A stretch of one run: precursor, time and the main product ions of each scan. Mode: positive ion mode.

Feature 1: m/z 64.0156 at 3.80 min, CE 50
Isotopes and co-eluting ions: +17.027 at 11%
**tall (>50%)** 45.6827 51.3851

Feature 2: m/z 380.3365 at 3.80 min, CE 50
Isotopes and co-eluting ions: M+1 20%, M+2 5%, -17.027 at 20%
**tall (>50%)** 51.8108 206.2334 221.9508 238.9160 375.6393

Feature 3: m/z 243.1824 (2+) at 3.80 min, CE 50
**tall (>50%)** 102.0913
**medium (15-50%)** 58.2044 77.7126 90.3660 101.0110 123.1176 203.0604 294.9411 302.1932 395.6956 434.2072

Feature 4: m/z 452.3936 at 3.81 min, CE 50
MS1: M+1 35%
**tall (>50%)** 78.9139 89.0597 133.0855 218.1913 420.9259

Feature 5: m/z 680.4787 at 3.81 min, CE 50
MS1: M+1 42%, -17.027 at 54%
**tall (>50%)** 217.8345 263.0981 264.8258 435.2111 439.2011

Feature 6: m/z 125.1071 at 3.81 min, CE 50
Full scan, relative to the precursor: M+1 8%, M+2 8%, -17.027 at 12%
**tall (>50%)** 125.1069
**short (<15%)** 58.9904

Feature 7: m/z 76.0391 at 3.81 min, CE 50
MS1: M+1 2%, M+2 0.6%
**tall (>50%)** 76.0392
**medium (15-50%)** 57.0719

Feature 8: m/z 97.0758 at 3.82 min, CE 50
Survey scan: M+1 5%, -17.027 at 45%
**tall (>50%)** 97.0760
**short (<15%)** 75.4014

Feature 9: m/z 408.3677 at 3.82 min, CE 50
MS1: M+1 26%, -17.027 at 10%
**tall (>50%)** 57.4726 118.2237 194.6381 210.8052 228.4306 273.4895 311.2234

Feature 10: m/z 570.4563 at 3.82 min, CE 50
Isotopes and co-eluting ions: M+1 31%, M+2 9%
**tall (>50%)** 72.7314 74.1790 83.5989 88.4607 89.0596 106.3082 130.2185 236.3965 292.5175 298.1201
**medium (15-50%)** 96.2639 122.1593

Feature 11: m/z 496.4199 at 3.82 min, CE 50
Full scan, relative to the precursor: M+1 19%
**tall (>50%)** 56.7461 72.9945 127.9255 138.5694

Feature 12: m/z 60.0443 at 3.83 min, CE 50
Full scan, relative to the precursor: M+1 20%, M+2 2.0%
**tall (>50%)** 60.0443
**medium (15-50%)** 43.0178

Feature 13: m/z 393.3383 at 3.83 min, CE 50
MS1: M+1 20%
**tall (>50%)** 322.2527
**medium (15-50%)** 250.1589 251.1674
**short (<15%)** 69.8904 323.3983

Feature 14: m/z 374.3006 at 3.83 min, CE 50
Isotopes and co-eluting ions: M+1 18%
**tall (>50%)** 58.2875 59.9368 67.3921 87.3033 91.3046 234.6211 252.5432 324.9890

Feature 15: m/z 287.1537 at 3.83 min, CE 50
**tall (>50%)** 177.0670 180.0803
**medium (15-50%)** 79.0539 97.0052 204.8385

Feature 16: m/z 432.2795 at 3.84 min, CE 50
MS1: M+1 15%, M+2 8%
**tall (>50%)** 63.8653 66.5353 76.4995 88.2691 157.8296 158.0074 381.4298

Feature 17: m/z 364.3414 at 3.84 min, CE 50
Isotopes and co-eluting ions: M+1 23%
**tall (>50%)** 50.5098 52.6589 57.7278 72.5369 102.6954 108.6605

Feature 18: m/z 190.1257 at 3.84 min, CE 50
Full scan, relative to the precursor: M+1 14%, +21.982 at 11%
**tall (>50%)** 78.0009

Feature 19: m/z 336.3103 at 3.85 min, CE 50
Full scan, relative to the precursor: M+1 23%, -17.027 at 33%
**tall (>50%)** 106.2223 112.9127 131.7525

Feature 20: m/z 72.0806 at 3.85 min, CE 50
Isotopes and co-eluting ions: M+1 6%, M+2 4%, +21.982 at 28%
**tall (>50%)** 72.0807
**medium (15-50%)** 44.0494

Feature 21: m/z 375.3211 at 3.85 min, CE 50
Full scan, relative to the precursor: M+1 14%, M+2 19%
**tall (>50%)** 92.7297 94.2867

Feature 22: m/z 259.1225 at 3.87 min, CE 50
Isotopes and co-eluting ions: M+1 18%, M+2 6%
**tall (>50%)** 167.0723
**medium (15-50%)** 81.1973 94.1122 104.2963 107.6160 259.1233

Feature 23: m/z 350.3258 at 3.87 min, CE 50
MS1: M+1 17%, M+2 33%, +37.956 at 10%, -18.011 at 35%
**tall (>50%)** 94.1078 168.8348 179.7697

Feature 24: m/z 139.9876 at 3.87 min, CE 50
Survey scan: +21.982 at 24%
**tall (>50%)** 89.7662 94.4419 102.3511 116.9721
**medium (15-50%)** 43.4999 62.7699 134.5866

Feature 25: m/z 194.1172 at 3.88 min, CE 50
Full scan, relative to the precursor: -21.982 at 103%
**tall (>50%)** 135.0436 194.1175
**medium (15-50%)** 58.0652 107.0486

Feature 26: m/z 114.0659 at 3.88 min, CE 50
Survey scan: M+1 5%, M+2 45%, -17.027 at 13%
**tall (>50%)** 44.0494 114.0658
**medium (15-50%)** 82.1137

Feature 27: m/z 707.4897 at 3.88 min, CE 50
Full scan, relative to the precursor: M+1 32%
**tall (>50%)** 79.1772 115.2702 154.0610 164.1001 213.4556 328.7205

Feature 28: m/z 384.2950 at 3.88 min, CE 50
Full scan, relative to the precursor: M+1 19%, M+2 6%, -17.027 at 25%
**tall (>50%)** 67.7548 79.1246 83.6893 119.3436 123.8475 324.4973

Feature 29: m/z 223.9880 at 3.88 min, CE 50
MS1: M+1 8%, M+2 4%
**tall (>50%)** 51.7949 92.5689 97.8961 108.2608 131.3333 131.5808 145.0735 145.0890

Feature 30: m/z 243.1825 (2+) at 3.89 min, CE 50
**tall (>50%)** 102.0910
**medium (15-50%)** 62.0600 81.0702 85.5304 123.1163 226.9180 302.1951 353.2301
**short (<15%)** 209.7251

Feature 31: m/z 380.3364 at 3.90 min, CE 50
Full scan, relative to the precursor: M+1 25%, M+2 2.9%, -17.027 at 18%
**tall (>50%)** 56.8151 72.1399 89.0595 136.6358 162.9272 306.4933 311.9823

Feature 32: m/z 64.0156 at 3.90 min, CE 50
**tall (>50%)** 40.7279 41.2844 50.9722 59.0435

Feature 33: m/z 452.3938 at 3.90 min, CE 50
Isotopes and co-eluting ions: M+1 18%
**tall (>50%)** 88.2961 89.0598 131.6015 244.9490

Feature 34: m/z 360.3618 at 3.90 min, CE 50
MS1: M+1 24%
**tall (>50%)** 58.0652 91.0541 360.3651
**medium (15-50%)** 198.7783 276.7982 309.8913

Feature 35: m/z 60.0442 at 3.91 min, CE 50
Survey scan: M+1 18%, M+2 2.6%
**tall (>50%)** 60.0443
**medium (15-50%)** 43.0178
**short (<15%)** 42.0337

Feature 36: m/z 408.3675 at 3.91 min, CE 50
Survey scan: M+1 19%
**tall (>50%)** 104.0018 168.0763 315.8559 334.8935

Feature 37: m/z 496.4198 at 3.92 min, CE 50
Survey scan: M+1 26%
**tall (>50%)** 70.8770 113.1674 118.7158 207.4975 231.0163

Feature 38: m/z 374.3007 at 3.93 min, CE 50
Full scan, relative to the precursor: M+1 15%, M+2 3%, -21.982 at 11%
**tall (>50%)** 53.5436 79.8828 125.1158 125.2637 231.0826

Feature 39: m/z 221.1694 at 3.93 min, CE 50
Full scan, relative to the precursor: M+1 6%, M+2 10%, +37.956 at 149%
**tall (>50%)** 55.3609 66.4664 71.0736 74.0992 100.9503 119.7858 130.6985 136.3807 138.3905 174.3852

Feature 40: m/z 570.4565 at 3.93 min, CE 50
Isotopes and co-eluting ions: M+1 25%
**tall (>50%)** 82.8058 87.9286 89.0602 130.3815

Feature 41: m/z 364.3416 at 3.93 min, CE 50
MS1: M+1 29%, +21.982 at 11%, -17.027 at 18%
**tall (>50%)** 61.9718 66.9866 121.9390 129.0754

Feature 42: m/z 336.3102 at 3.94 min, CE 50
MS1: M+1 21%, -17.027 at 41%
**tall (>50%)** 50.8667 68.1634 104.6360 124.0480 134.4109 295.2693

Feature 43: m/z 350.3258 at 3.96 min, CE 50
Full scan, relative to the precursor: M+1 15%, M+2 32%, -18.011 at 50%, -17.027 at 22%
**tall (>50%)** 76.2108 126.1520 155.7571 173.1001

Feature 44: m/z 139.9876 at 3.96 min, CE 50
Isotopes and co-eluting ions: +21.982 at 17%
**tall (>50%)** 57.9349 116.9715
**medium (15-50%)** 41.0067

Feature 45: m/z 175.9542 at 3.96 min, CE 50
**tall (>50%)** 55.5704 66.1485 69.5618 73.7755 77.0098 117.2465 123.8804

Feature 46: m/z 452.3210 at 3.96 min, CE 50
**tall (>50%)** 77.0042 89.0598 322.5693
**medium (15-50%)** 71.2264 105.1817 231.3275 274.3866

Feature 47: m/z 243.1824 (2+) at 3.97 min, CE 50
**tall (>50%)** 102.0912
**medium (15-50%)** 54.2294 54.5015 70.2432 81.0698 111.7402 123.1170 302.1960 304.6720

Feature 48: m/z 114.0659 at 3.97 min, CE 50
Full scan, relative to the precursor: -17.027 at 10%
**tall (>50%)** 44.0494 114.0665
**medium (15-50%)** 68.0493

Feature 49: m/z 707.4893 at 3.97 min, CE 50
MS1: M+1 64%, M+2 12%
**tall (>50%)** 85.9127 104.2861 178.6854 244.4909 529.7598

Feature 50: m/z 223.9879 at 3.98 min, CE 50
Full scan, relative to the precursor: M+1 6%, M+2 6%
**tall (>50%)** 61.8077 76.1731 120.9826 182.3863

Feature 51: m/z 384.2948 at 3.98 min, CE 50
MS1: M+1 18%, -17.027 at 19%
**tall (>50%)** 52.1540 65.4513 66.8324 96.2081 140.8728 158.6581 177.6319 235.5712

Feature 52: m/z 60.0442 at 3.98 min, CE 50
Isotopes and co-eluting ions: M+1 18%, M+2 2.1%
**tall (>50%)** 60.0443
**medium (15-50%)** 43.0178
**short (<15%)** 42.0338

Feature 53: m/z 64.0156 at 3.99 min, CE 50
**tall (>50%)** 53.2185 53.7524 56.5318 57.7577

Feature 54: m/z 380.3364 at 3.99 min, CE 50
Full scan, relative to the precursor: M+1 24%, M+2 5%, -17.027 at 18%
**tall (>50%)** 58.1581 62.3175 74.8445 78.0903 79.8774 251.6412

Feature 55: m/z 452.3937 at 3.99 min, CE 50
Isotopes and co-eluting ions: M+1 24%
**tall (>50%)** 51.1975 54.6915 79.4348 170.0414 171.5015 389.4146

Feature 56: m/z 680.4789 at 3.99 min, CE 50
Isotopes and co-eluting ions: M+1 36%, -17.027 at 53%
**tall (>50%)** 82.6156 389.1834

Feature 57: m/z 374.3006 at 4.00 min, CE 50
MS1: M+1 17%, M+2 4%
**tall (>50%)** 58.3575 63.4779 96.5989 118.8178 124.2327 190.3502 257.2427 288.8885

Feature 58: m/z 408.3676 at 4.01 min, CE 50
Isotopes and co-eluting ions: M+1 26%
**tall (>50%)** 54.5329 89.0598 153.7788

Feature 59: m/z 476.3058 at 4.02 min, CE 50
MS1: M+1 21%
**tall (>50%)** 65.4030 94.3279 113.9892 126.8060 133.9004 291.4817 326.6321

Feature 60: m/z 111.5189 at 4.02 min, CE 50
**tall (>50%)** 70.0650
**medium (15-50%)** 76.0841 85.8829 91.0057 100.0105

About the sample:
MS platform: Thermo Orbitrap Exploris 240
Run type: blank
Project: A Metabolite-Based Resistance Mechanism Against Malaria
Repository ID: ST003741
